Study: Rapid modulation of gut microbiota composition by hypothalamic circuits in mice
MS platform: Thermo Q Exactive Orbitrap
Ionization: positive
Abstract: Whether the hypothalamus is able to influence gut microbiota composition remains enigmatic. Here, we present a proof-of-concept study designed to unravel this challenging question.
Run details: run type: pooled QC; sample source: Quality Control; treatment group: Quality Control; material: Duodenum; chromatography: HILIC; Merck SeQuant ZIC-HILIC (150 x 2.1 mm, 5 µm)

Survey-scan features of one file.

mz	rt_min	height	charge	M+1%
121.0162	10.95	1.2e5	-	-
170.0811	10.95	6.9e4	-	-
135.0916	10.95	6.7e4	-	-
441.3394	10.95	5.2e4	-	-
113.1073	10.95	4.4e4	-	-
148.0038	11.00	8.6e5	-	-
141.0658	11.00	7.3e5	-	-
310.1758	11.00	7.2e5	1	14
146.1652	11.00	4.8e5	-	-
157.0972	11.00	4.5e5	-	-
121.0644	11.00	3.6e5	-	-
185.9597	11.00	3.2e5	-	-
143.0814	11.00	2.2e5	-	-
103.0866	11.00	2.0e5	-	-
189.0522	11.00	1.2e5	-	-
83.0493	11.00	1.1e5	-	-
144.9822	11.06	1.3e6	-	-
79.0291	11.06	7.7e5	-	-
67.0418	11.06	6.2e5	-	-
70.0653	11.06	5.3e5	-	-
152.0221	11.06	3.4e5	-	-
164.0917	11.06	3.4e5	-	-
198.0872	11.06	2.9e5	-	-
177.1022	11.06	1.8e5	-	-
98.0600	11.06	1.2e5	-	-
172.0966	11.06	7.8e4	-	-
178.1226	11.06	5.2e4	-	-
138.0913	11.11	9.8e5	-	-
215.1389	11.11	7.8e5	-	-
117.0658	11.11	6.3e5	-	-
203.1390	11.11	4.6e5	-	-
188.1029	11.11	4.6e5	-	-
126.0549	11.11	4.3e5	-	-
180.0866	11.11	3.3e5	-	-
347.1923	11.11	3.2e5	-	-
219.1338	11.11	3.0e5	-	-
66.0340	11.11	2.9e5	-	-
147.1127	11.11	2.8e5	-	-
147.0766	11.11	2.1e5	-	-
192.1084	11.11	2.0e5	-	-
157.1084	11.11	1.8e5	-	-
114.0551	11.11	1.6e5	-	-
160.0757	11.11	1.5e5	-	-
306.1657	11.11	1.4e5	-	-
204.1342	11.11	1.4e5	-	-
132.9049	11.11	1.3e5	-	-
139.0502	11.11	1.1e5	-	-
374.2030	11.11	1.0e5	-	-
502.4979	11.11	1.0e5	-	-
276.1551	11.11	8.4e4	-	-
166.0936	11.11	7.9e4	-	-
109.0761	11.11	7.7e4	-	-
151.0965	11.11	7.5e4	-	-
81.0255	11.11	6.6e4	-	-
485.2713	11.11	6.6e4	-	-
185.0920	11.11	4.5e4	-	-
190.1265	11.11	4.2e4	-	-
168.0920	11.11	4.1e4	-	-
213.1233	11.16	1.2e6	-	-
90.0598	11.16	4.8e5	-	-
107.0655	11.16	4.3e5	-	-
333.1764	11.16	3.0e5	-	-
520.5088	11.16	2.8e5	1	43
242.1577	11.16	2.6e5	-	-
239.1025	11.16	2.6e5	-	-
758.5683	11.16	1.8e5	-	-
112.0886	11.16	1.4e5	-	-
688.1552	11.16	1.4e5	-	-
786.6002	11.16	1.2e5	-	-
165.0546	11.16	1.0e5	-	-
75.0571	11.16	9.6e4	-	-
120.0303	11.16	9.2e4	-	-
140.0818	11.16	8.7e4	-	-
111.0917	11.22	6.1e5	-	-
93.0587	11.22	3.5e5	-	-
80.0369	11.22	1.1e5	-	-
122.0871	11.22	8.6e4	-	-
388.2537	11.22	7.2e4	-	-
107.0604	11.22	6.9e4	-	-
634.5393	11.22	6.0e4	-	-
107.0491	11.22	5.3e4	-	-
324.2893	11.22	4.7e4	-	-
90.0777	11.27	1.1e6	-	-
87.0786	11.27	8.6e5	-	-
72.0552	11.27	7.0e5	-	-
285.1278	11.27	6.4e5	-	-
90.0608	11.27	4.5e5	-	-
124.0725	11.27	4.3e5	-	-
115.0504	11.27	3.1e5	-	-
120.0611	11.27	2.9e5	-	-
78.0672	11.27	2.1e5	-	-
212.1488	11.27	8.7e4	-	-
132.0675	11.32	1.2e6	-	-
175.1073	11.32	3.6e5	-	-
132.0599	11.32	3.3e5	-	-
245.1355	11.32	2.9e5	-	-
353.3240	11.32	2.6e5	-	-
183.0845	11.32	2.1e5	-	-
372.3104	11.32	1.8e5	-	-
160.0967	11.32	1.6e5	-	-
